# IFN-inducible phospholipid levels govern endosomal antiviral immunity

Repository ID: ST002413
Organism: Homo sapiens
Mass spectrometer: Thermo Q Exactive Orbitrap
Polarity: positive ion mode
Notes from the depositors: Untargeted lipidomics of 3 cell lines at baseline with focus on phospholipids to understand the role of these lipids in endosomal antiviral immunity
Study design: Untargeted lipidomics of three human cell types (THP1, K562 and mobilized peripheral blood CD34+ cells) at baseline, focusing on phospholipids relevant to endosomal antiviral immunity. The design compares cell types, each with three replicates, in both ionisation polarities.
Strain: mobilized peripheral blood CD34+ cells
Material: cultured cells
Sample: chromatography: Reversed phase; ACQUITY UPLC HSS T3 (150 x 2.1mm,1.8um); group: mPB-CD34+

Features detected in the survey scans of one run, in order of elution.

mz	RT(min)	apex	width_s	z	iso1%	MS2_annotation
170.154	0.15	3.3e5	9	-	-
170.154	0.22	3.4e5	5	-	-
170.154	0.34	3.4e5	14	-	-
155.154	0.48	9.1e5	27	-	-	C9H19N2+
139.988	0.48	1.7e5	12	-	-
170.154	0.53	3.0e5	5	-	-
139.988	0.81	1.8e5	19	-	-
405.009	0.81	1.2e5	7	-	-
608.089	0.81	1.1e5	5	1	19
560.079	0.84	1.4e5	6	1	20	C15H24N5O14P2+
237.955	0.87	1.3e5	7	-	-
345.087	0.89	4.1e7	6	1	22
131.730	0.89	3.4e5	6	-	-
613.159	0.89	2.0e5	6	1	28
333.086	0.90	8.9e5	5	1	11
361.082	0.90	4.4e5	5	1	23
438.842	0.90	2.1e5	5	-	-
430.862	0.90	2.0e5	5	-	-
416.860	0.90	2.0e5	4	-	-
335.932	0.90	1.8e5	5	-	-
322.077	0.90	1.7e5	6	1	20
428.037	0.90	1.7e5	5	1	12
209.102	0.90	1.4e5	5	-	-
336.894	0.90	1.3e5	4	-	-
225.209	0.90	1.3e5	5	-	-
378.941	0.90	1.2e5	4	-	-
148.060	0.92	3.3e6	5	1	6	glutamic acid, C5H9NO4 [M+H]+
159.042	0.92	1.5e6	5	1	3
348.070	0.92	6.7e5	5	1	12
196.961	0.92	4.1e5	4	-	-
134.045	0.92	3.6e5	5	-	-
140.011	0.92	2.4e5	5	-	-
345.069	0.92	2.2e5	6	-	-
392.882	0.92	1.6e5	5	-	-
373.911	0.92	1.5e5	5	-	-
294.938	0.92	1.3e5	4	-	-
392.915	0.92	1.2e5	4	-	-
713.066	0.93	2.9e6	3	1	14
711.069	0.93	2.4e6	3	1	17
446.053	0.93	1.3e6	3	-	-
